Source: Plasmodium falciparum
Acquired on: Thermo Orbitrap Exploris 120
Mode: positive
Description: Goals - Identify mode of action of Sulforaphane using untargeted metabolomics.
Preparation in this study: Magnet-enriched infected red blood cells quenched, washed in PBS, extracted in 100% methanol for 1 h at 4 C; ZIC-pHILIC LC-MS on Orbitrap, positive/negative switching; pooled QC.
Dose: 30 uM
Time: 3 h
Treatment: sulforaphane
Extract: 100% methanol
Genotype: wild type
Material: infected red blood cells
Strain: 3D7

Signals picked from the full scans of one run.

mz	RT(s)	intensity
729.590	170	1.4e6
644.408	170	1.3e6
636.312	170	1.2e6
715.341	170	1.2e6
660.508	170	1.1e6
802.127	170	1.0e6
681.430	170	9.8e5
87.512	171	2.4e6
641.206	171	1.6e6
724.678	171	1.6e6
676.206	171	1.4e6
644.225	171	1.2e6
724.789	172	1.6e6
644.500	172	1.1e6
763.729	172	7.3e5
627.898	173	1.7e6
636.737	173	1.4e6
645.610	173	1.4e6
714.200	173	1.1e6
354.337	173	5.5e5
702.563	174	1.3e6
734.685	174	1.2e6
651.635	174	1.2e6
758.534	174	8.6e5
614.691	174	6.7e5
190.148	174	4.6e5
203.085	175	1.7e6
640.588	175	1.5e6
704.998	175	1.5e6
620.393	175	1.2e6
636.905	175	9.9e5
640.496	175	9.4e5
667.823	175	7.4e5
711.448	175	7.1e5
617.170	175	6.4e5
670.867	176	2.3e6
658.918	176	2.2e6
689.560	176	2.0e6
685.432	176	1.8e6
689.537	176	1.5e6
632.309	176	1.1e6
799.604	176	1.0e6
768.983	176	7.5e5
641.517	177	1.6e6
648.410	177	1.1e6
719.786	177	1.1e6
656.507	177	1.0e6
715.229	177	9.7e5
303.289	177	8.7e5
631.733	177	7.0e5
671.924	178	1.7e6
698.339	178	1.3e6
623.495	178	1.2e6
640.222	178	9.6e5
759.143	178	8.9e5
636.220	178	8.6e5
693.838	179	1.3e6
644.226	179	9.7e5
656.527	179	7.9e5
652.503	179	7.3e5
646.298	179	6.9e5
794.607	179	6.3e5
761.634	180	1.9e6
714.782	180	6.3e5
645.710	180	1.3e6
78.176	180	1.3e6
668.422	180	1.2e6
724.901	180	7.5e5
84.845	180	5.3e5
693.526	180	4.8e5
646.520	181	1.1e6
733.621	181	9.7e5
758.525	181	8.5e5
747.094	181	7.7e5
632.303	181	7.5e5
676.547	182	1.4e6
675.760	182	8.3e5
709.890	182	7.8e5
734.795	182	7.1e5
764.604	183	2.1e6
291.217	183	7.4e5
636.803	183	7.4e5
663.320	183	7.3e5
854.575	183	7.2e5
685.132	184	1.7e6
672.025	184	1.5e6
645.609	184	1.3e6
648.319	184	1.2e6
680.930	184	1.0e6
700.440	184	9.7e5
648.501	184	8.5e5
618.993	184	7.3e5
671.313	184	6.9e5
790.537	184	5.1e5
705.222	185	1.2e6
676.329	185	1.1e6
792.575	185	6.5e5
663.019	186	2.0e6
731.578	186	1.6e6
671.825	186	1.1e6
761.647	186	1.0e6
744.356	186	5.4e5
698.239	186	5.1e5
427.361	186	4.8e5
613.560	186	4.4e5
768.926	186	4.2e5
769.592	186	4.2e5
640.496	187	1.4e6
691.511	187	1.1e6
524.371	187	1.0e6
690.563	187	8.5e5
760.488	187	6.9e5
760.474	187	5.7e5
658.542	187	5.3e5
641.206	188	1.3e6
624.395	188	6.8e5
675.924	188	6.7e5
247.227	188	6.5e5
710.336	188	5.4e5
689.434	189	1.3e6
667.120	189	8.1e5
698.039	189	7.9e5
133.086	189	7.1e5
719.576	189	7.0e5
81.842	189	5.3e5
481.348	189	3.5e5
81.045	189	2.4e6
685.765	189	2.3e6
522.356	189	1.8e6
764.033	189	9.4e5
715.117	189	6.7e5
670.980	189	6.5e5
758.615	189	6.0e5
748.616	189	5.9e5
480.308	190	6.1e5
80.062	190	4.2e5
680.630	191	9.9e5
646.614	191	6.6e5
391.284	191	6.1e5
214.180	191	5.8e5
636.625	191	5.7e5
151.096	192	1.4e6
760.669	192	8.4e5
796.622	192	7.2e5
424.342	192	6.4e5
781.593	192	4.7e5
252.189	192	3.9e5
496.340	193	1.8e6
680.651	193	1.0e6
734.463	193	3.9e5
711.347	193	3.7e5
426.358	194	1.9e6
761.634	194	1.8e6
480.345	194	1.7e6
760.526	194	1.7e6
86.067	194	1.4e6
428.373	194	1.4e6
641.106	194	1.0e6
717.591	194	9.5e5
482.361	194	7.5e5
698.340	194	7.4e5
89.060	194	6.4e5
510.392	194	5.2e5
729.681	194	4.7e5
689.636	194	4.2e5
466.329	195	1.3e6
660.508	195	1.0e6
718.573	195	9.6e5
644.316	195	8.7e5
700.442	195	6.7e5
508.376	195	6.5e5
690.546	195	4.9e5
709.548	195	3.5e5
645.408	196	1.2e6
729.791	196	8.5e5
693.838	196	6.9e5
454.293	196	5.8e5
497.343	196	5.0e5
907.850	196	4.3e5
251.185	197	2.3e6
788.567	197	9.5e5
654.314	197	7.1e5
702.743	197	7.0e5
476.307	197	5.6e5
766.575	197	5.5e5
718.593	197	4.7e5
277.104	198	7.7e5
304.285	198	7.5e5
452.314	198	5.5e5
494.360	198	5.4e5
74.096	198	3.6e5
676.428	199	1.1e6
667.622	199	7.1e5
660.325	199	7.0e5
761.517	199	6.7e5
640.805	199	6.0e5
668.605	199	5.0e5
704.559	199	4.1e5
244.191	199	2.3e6
648.501	199	6.9e5
254.102	199	6.8e5
237.170	199	6.5e5
720.008	199	5.5e5
804.554	199	4.8e5
701.495	200	4.9e5
75.613	201	1.6e6
315.134	201	9.1e5
333.145	201	8.0e5
695.326	201	6.7e5
760.669	201	5.8e5
592.345	201	4.5e5
453.845	202	2.0e6
193.143	202	1.6e6
227.677	202	1.5e6
648.410	202	1.1e6
676.027	202	1.0e6
432.280	202	9.9e5
212.165	202	9.8e5
387.036	202	9.8e5
343.295	202	9.0e5
644.407	202	7.7e5
658.718	202	4.8e5
500.271	203	2.1e6
344.228	203	1.9e6
283.175	203	1.5e6
526.372	203	1.1e6
475.326	203	1.0e6
825.570	203	9.7e5
410.240	203	8.2e5
231.170	203	7.1e5
767.562	203	3.9e5
256.175	204	2.0e6
761.529	204	1.1e6
760.696	204	5.1e5
348.773	205	1.6e6
356.272	205	6.7e5
814.560	205	6.4e5
228.173	205	4.1e5
84.398	206	2.1e6
81.396	206	2.0e6
79.838	206	1.5e6
195.123	206	1.4e6
724.528	206	1.2e6
259.165	206	9.0e5
706.594	206	9.0e5
766.575	206	5.0e5
209.165	206	5.0e5
79.614	206	4.6e5
776.559	207	8.9e5
214.091	207	7.7e5
418.291	207	5.5e5
198.076	207	5.2e5
754.571	207	5.1e5
146.980	207	4.4e5
794.590	207	4.1e5
83.177	207	3.1e5
786.537	207	2.5e5
338.342	208	6.5e5
578.522	208	6.0e5
118.086	209	1.1e6
854.575	209	7.0e5
693.526	209	6.1e5
841.577	209	3.1e5
227.183	209	3.0e5
632.525	210	7.4e5
166.089	210	5.2e5
178.144	210	4.5e5
815.564	210	3.8e5
185.128	210	3.0e5
570.458	210	2.8e5
429.373	210	2.6e5
190.399	210	2.4e5
760.475	210	5.8e5
792.574	210	4.6e5
758.626	210	3.6e5
383.331	210	3.0e5
748.529	211	6.7e5
624.236	211	6.4e5
795.592	211	2.5e5
680.480	212	4.6e5
118.123	212	4.1e5
82.505	212	3.3e5
89.955	212	3.2e5
114.091	212	3.0e5
873.772	212	2.9e5
245.149	212	2.6e5
760.500	213	8.5e5
760.682	213	5.6e5
687.576	213	5.1e5
391.284	213	3.4e5
884.613	213	2.9e5
634.541	214	2.3e6
87.177	214	1.9e6
166.086	214	3.6e5
568.566	214	3.3e5
132.102	214	3.1e5
213.095	214	3.1e5
80.062	214	3.0e5
288.093	214	2.9e5
82.281	214	2.8e5
365.207	214	2.5e5
349.274	214	2.3e5
756.589	215	6.1e5
130.159	215	4.2e5
538.163	215	3.3e5
196.097	215	2.9e5
84.509	216	8.4e5
300.290	216	4.2e5
904.590	216	3.1e5
760.220	216	2.9e5
222.112	216	2.6e5
610.541	217	1.9e6
195.123	217	1.6e6
117.139	217	1.5e6
184.073	217	1.5e6
79.950	217	6.3e5
794.607	217	5.0e5
760.461	217	4.1e5
846.755	217	3.5e5
85.843	217	2.9e5
760.526	218	1.6e6
760.513	218	8.4e5
761.517	218	6.9e5
86.179	218	6.3e5
729.564	218	5.3e5
383.218	218	4.7e5
194.085	218	4.2e5
190.148	218	3.9e5
131.118	218	2.7e5
658.541	219	8.3e5
414.235	219	6.3e5
721.593	219	5.1e5
767.563	219	4.1e5
601.519	219	3.9e5
749.532	219	3.6e5
274.274	219	2.4e5
760.643	220	1.9e6
539.523	220	4.8e5
642.594	220	4.5e5
810.530	220	3.5e5
778.537	220	3.2e5
802.689	220	3.2e5
80.062	220	2.9e5
87.512	220	2.3e6
79.838	220	1.8e6
86.067	220	1.6e6
778.574	220	1.3e6
370.355	220	1.1e6
777.612	220	1.0e6
82.729	220	8.5e5
786.553	220	7.4e5
79.950	220	6.8e5
837.547	220	6.4e5
472.358	220	5.9e5
83.177	220	4.1e5
85.395	220	3.6e5
575.503	220	3.1e5
620.597	220	2.8e5
745.592	221	2.4e6
760.621	221	2.2e6
660.557	221	1.9e6
82.953	221	1.8e6
760.656	221	1.4e6
732.589	221	6.9e5
840.575	221	5.6e5
90.067	221	5.5e5
400.244	221	4.4e5
349.275	221	4.0e5
190.399	221	2.5e5
637.560	222	1.7e6
608.526	222	6.1e5
190.107	222	2.7e5
90.179	222	2.7e5
358.368	223	1.6e6
766.575	223	5.5e5
338.342	223	3.2e5
761.542	224	2.0e6
760.512	224	7.4e5
624.237	224	3.9e5
633.528	225	3.3e5
114.066	225	2.3e5
213.098	226	1.9e6
761.647	226	9.5e5
760.500	226	7.5e5
777.617	226	6.6e5
759.224	226	5.2e5
659.544	226	4.1e5
124.087	226	2.8e5
747.609	227	1.2e6
83.177	227	4.2e5
818.659	227	3.9e5
631.622	227	2.6e5
196.097	227	2.4e5
90.067	228	5.3e5
827.698	228	3.3e5
383.331	228	3.0e5
625.237	228	2.7e5
80.062	228	2.5e5
760.462	229	4.7e5
789.680	229	3.8e5
